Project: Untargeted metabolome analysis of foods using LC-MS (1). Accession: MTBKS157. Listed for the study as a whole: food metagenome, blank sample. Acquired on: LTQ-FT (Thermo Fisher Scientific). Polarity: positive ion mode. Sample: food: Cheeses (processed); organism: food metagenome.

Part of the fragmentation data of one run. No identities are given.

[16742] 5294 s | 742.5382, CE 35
601.5091: 9, 602.5461: 50, 603.5608: 100

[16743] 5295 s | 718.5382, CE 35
575.9412: 9, 576.7668: 55, 577.5746: 100

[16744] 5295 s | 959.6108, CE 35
462.3047: 15, 480.2632: 100, 897.5716: 11

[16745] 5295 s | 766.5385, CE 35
625.4800: 100

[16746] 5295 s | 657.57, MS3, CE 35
264.0833: 7, 474.4263: 9, 598.5599: 100

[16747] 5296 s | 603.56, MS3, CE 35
187.1030: 18, 204.2305: 16, 205.0071: 17
219.3919: 9, 222.3157: 16, 245.9485: 35
247.2828: 34, 263.4070: 35, 264.1534: 17
265.3117: 100, 266.2016: 34, 267.2326: 12
291.3094: 23, 321.3568: 20, 323.0243: 14
339.4433: 68, 362.5089: 9, 364.3989: 17
406.3037: 9, 528.8040: 50, 529.7199: 41
547.5206: 14

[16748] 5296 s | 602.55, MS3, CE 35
190.2766: 33, 194.1140: 32, 203.2505: 19
248.2674: 43, 262.2893: 14, 263.1072: 24
264.0806: 25, 265.2297: 31, 266.5493: 100
319.4066: 84, 320.3193: 43, 339.7556: 20
381.4828: 23, 412.4819: 13, 509.3956: 19
510.4700: 34, 528.5522: 71, 546.6513: 15

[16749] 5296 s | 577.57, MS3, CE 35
164.8461: 7, 218.4875: 13, 223.0446: 11
237.0833: 14, 239.1402: 24, 246.3092: 23
247.2858: 11, 257.0950: 11, 263.3163: 21
265.2974: 100, 267.0482: 17, 295.0963: 6
297.4775: 10, 302.5343: 14, 321.5192: 7
323.4574: 6, 329.1683: 8, 371.5207: 11
420.4880: 7, 502.8922: 16, 503.6845: 13
521.5681: 11

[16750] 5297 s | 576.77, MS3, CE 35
199.0518: 10, 202.0631: 18, 203.5057: 25
204.4929: 14, 223.1625: 11, 237.2431: 32
238.2634: 10, 239.1755: 60, 247.1075: 35
250.1003: 13, 263.1034: 51, 264.4912: 20
265.3132: 100, 266.9784: 25, 279.1894: 13
285.4175: 14, 311.3561: 11, 319.4877: 15
320.4431: 37, 321.5125: 11, 502.5811: 18
503.6982: 26

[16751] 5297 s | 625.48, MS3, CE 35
341.3104: 100

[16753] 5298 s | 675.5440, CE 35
657.0453: 27, 657.6840: 100

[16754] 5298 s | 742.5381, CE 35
601.4985: 8, 602.5145: 35, 603.6226: 100

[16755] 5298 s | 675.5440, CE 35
535.5603: 19, 616.7964: 9, 654.3818: 9
657.5390: 64, 658.4461: 100

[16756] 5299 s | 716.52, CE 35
575.5872: 100

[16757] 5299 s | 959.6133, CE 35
462.3342: 23, 480.3774: 100, 871.6475: 4

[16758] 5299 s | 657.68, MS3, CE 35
184.0896: 8, 264.2147: 7, 474.4307: 67
598.3032: 100

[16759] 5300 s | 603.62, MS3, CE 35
171.2011: 6, 185.1779: 5, 221.1907: 5
231.1553: 6, 237.4358: 7, 246.3172: 10
247.2324: 20, 263.2030: 15, 264.3399: 4
265.2354: 100, 320.3622: 5, 321.5330: 22
323.5935: 21, 339.2919: 38, 347.5209: 5
431.8365: 7, 546.8848: 5

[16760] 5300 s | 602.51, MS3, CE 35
212.9644: 24, 263.0633: 54, 265.4048: 59
290.9055: 24, 385.3916: 100

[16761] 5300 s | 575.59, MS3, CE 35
175.0749: 14, 177.0620: 12, 189.1930: 8
191.2029: 7, 192.9603: 8, 199.1291: 21
203.4653: 8, 217.2241: 8, 219.2210: 6
232.7597: 6, 239.0418: 43, 245.2950: 13
263.2404: 100, 293.2977: 12, 295.3008: 8
301.5596: 6, 313.3226: 14, 319.3495: 69
345.4601: 7, 501.4162: 50, 502.2872: 7
519.5068: 6

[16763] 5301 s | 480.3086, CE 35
339.3626: 47, 419.1357: 8, 462.2923: 100

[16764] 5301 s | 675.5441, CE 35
535.6166: 4, 598.3298: 7, 657.4647: 100
658.4489: 47

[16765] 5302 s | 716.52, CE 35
575.4725: 100

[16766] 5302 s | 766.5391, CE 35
341.3889: 5, 625.5164: 100

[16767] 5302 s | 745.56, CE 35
602.6695: 4, 603.4815: 14, 604.6064: 100

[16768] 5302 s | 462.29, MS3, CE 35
154.9298: 5, 265.2615: 25, 308.3045: 11
339.4965: 5, 419.1601: 100, 433.2900: 8
444.2796: 5

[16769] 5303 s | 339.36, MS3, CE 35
104.9545: 6, 106.8875: 18, 109.1109: 23
110.9841: 20, 121.1518: 26, 124.7713: 7
135.0330: 60, 136.9503: 16, 138.9445: 6
149.0523: 31, 153.1736: 22, 163.1940: 15
173.0567: 14, 177.2437: 7, 187.1234: 7
191.1269: 12, 195.0956: 7, 247.2950: 54
261.4496: 10, 263.1985: 7, 264.7573: 19
265.4108: 100

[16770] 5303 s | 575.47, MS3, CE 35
174.9710: 19, 203.1980: 10, 227.1907: 7
231.5178: 30, 237.1477: 10, 239.1446: 41
241.5366: 10, 245.3663: 17, 249.3633: 9
263.2659: 54, 283.2412: 7, 291.9561: 6
301.3105: 14, 319.2852: 100, 335.3260: 11
339.2861: 8, 455.6119: 10, 483.6210: 14
501.7746: 55, 519.6019: 7, 539.4343: 12
556.7195: 6

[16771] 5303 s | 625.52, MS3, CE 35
341.3661: 100

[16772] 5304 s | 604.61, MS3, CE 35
223.3721: 21, 247.4003: 22, 265.2539: 28
266.4591: 100, 319.2700: 8, 339.4517: 40
340.3940: 17, 365.5479: 15, 530.8312: 18
586.5676: 10

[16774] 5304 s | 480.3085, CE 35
339.3937: 54, 419.2714: 7, 462.1923: 100

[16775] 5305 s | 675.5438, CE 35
283.1347: 6, 535.6874: 11, 657.6076: 100
658.6359: 32

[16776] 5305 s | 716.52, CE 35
575.5665: 100

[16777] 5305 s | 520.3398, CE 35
184.0760: 14, 502.4959: 100

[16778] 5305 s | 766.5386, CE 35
341.3581: 7, 625.0108: 7, 625.6124: 100

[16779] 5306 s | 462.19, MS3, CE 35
265.2853: 21, 308.5424: 12, 419.2056: 100
444.3622: 5

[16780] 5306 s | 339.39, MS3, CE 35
107.0750: 15, 109.1321: 44, 121.0298: 31
123.2540: 9, 125.1406: 8, 130.7812: 10
133.0159: 22, 135.1410: 73, 137.4187: 6
142.7810: 21, 149.0525: 47, 163.0332: 16
165.2338: 6, 173.2353: 10, 180.9573: 13
195.2221: 20, 205.2021: 6, 209.5078: 6
247.2336: 100, 263.1489: 6, 265.3083: 95
303.4261: 8

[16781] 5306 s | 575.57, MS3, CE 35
177.1324: 5, 189.0017: 8, 217.3154: 7
221.2140: 10, 237.3229: 10, 239.0915: 55
244.5570: 6, 245.4013: 6, 249.2553: 10
263.2021: 100, 265.2960: 5, 273.3341: 5
301.3289: 33, 305.3942: 7, 311.1946: 7
319.3681: 55, 321.3448: 8, 337.4998: 8
359.7793: 8, 383.0863: 6, 501.7267: 17
519.5709: 7

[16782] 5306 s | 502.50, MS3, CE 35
163.0410: 4, 443.3161: 100

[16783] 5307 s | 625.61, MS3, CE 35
201.0967: 6, 341.3905: 100

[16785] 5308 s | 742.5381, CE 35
601.5273: 100

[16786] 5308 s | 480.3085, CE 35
339.3168: 47, 419.2387: 5, 462.1864: 100

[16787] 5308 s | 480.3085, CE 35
339.3550: 31, 340.3940: 42, 419.3531: 7
420.2635: 6, 462.2298: 49, 463.2997: 100

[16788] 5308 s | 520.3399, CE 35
184.0055: 23, 502.4307: 100

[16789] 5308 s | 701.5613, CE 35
266.1262: 13, 337.3924: 25, 338.3234: 19
361.9365: 8, 362.7869: 7, 364.3405: 100
365.3233: 56, 460.4205: 11, 469.0072: 7
474.3211: 6, 510.6022: 6, 559.6442: 5
576.6527: 12, 646.6768: 4, 683.3804: 62
684.1745: 17

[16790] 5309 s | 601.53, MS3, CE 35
175.0285: 6, 189.0470: 7, 201.2987: 10
231.0190: 5, 245.3265: 21, 247.2961: 16
249.5110: 5, 263.2416: 40, 265.2637: 100
319.3920: 61, 323.3458: 5, 335.2230: 4
339.3958: 8, 429.7172: 4, 509.5161: 11
527.5405: 38, 545.5578: 5

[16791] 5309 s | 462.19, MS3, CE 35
265.3205: 24, 279.0292: 6, 308.5018: 7
419.2672: 100, 444.4958: 8

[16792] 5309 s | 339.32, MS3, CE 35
97.0022: 15, 106.8219: 7, 109.0458: 24
117.1522: 8, 121.0022: 34, 122.7273: 12
124.9036: 8, 131.2970: 5, 134.9815: 12
139.2142: 5, 149.0779: 21, 150.9865: 12
159.1992: 5, 162.9219: 17, 165.0928: 23
179.0294: 4, 219.1009: 5, 245.0444: 5
247.2545: 44, 265.3348: 100

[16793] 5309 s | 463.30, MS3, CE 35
155.8223: 4, 266.4050: 24, 306.4551: 5
309.4427: 32, 335.0952: 4, 419.3808: 23
420.2465: 100, 445.0233: 6

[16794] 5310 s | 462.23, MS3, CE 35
198.2115: 8, 247.4174: 5, 265.2448: 32
349.5165: 9, 419.3096: 100, 449.3455: 5

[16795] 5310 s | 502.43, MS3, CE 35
443.3608: 100

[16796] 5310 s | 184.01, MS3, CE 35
86.0578: 100, 124.8715: 31, 166.0411: 13

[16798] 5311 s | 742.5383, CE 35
601.5597: 100

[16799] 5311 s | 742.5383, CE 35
601.5580: 100, 602.6038: 65

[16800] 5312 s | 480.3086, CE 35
339.4143: 27, 420.1100: 10, 462.2263: 33
463.3132: 100

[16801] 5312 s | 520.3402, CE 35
184.1109: 18, 502.5182: 100

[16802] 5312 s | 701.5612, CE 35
264.2388: 4, 357.4031: 6, 364.3481: 100
365.4330: 89, 419.3536: 9, 435.3599: 6
575.5732: 8, 576.7610: 15, 602.7859: 7
604.4246: 6, 622.7840: 6, 665.4654: 6
667.3472: 6, 682.5617: 5, 683.2872: 26

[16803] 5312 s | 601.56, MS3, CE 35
175.2896: 13, 177.2050: 4, 191.2136: 8
245.2213: 11, 247.3762: 10, 263.2795: 64
265.3021: 100, 301.1140: 7, 319.3968: 34
321.2184: 9, 323.3397: 5, 339.1700: 4
379.6965: 5, 509.7637: 12, 527.5040: 26
545.2195: 6

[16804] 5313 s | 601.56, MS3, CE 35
186.8420: 15, 203.1998: 7, 205.1488: 16
211.9295: 5, 213.1336: 15, 217.1859: 5
218.9844: 8, 221.2716: 14, 245.3855: 7
247.2063: 17, 263.2280: 30, 265.2527: 100
303.6028: 16, 319.2913: 42, 321.4285: 8
323.4073: 6, 401.3414: 6, 491.7962: 8
509.8139: 10, 527.5314: 29, 541.5355: 9
545.7010: 11

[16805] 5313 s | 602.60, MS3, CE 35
222.3057: 27, 235.1077: 15, 241.2110: 38
246.3515: 19, 247.1935: 16, 263.6119: 65
264.4196: 39, 265.3629: 100, 266.4202: 79
302.7146: 25, 319.1242: 55, 320.5966: 12
322.7351: 34, 323.5826: 27, 328.5455: 12
335.4936: 11, 339.2599: 34, 413.5947: 23
527.7769: 18, 528.6974: 23, 545.2433: 20
568.2051: 11

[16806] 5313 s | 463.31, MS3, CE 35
265.2687: 4, 266.1577: 5, 309.4899: 19
349.0648: 4, 350.4597: 10, 419.7440: 31
420.3533: 100, 445.4423: 6

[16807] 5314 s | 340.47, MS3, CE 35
86.2618: 12, 106.8490: 41, 112.1187: 34
127.1111: 25, 135.3258: 14, 136.0481: 39
137.0397: 10, 151.7679: 70, 154.2018: 36
165.2106: 31, 166.1557: 100, 178.1998: 29
181.0504: 10, 186.5468: 32, 209.3740: 19
244.3846: 9, 248.2632: 55, 264.2713: 11
265.5087: 57, 266.2458: 39, 303.9045: 10

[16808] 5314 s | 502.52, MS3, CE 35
162.9617: 4, 443.3686: 100

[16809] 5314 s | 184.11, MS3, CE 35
60.0004: 31, 86.0372: 100, 124.7837: 41
166.2452: 35
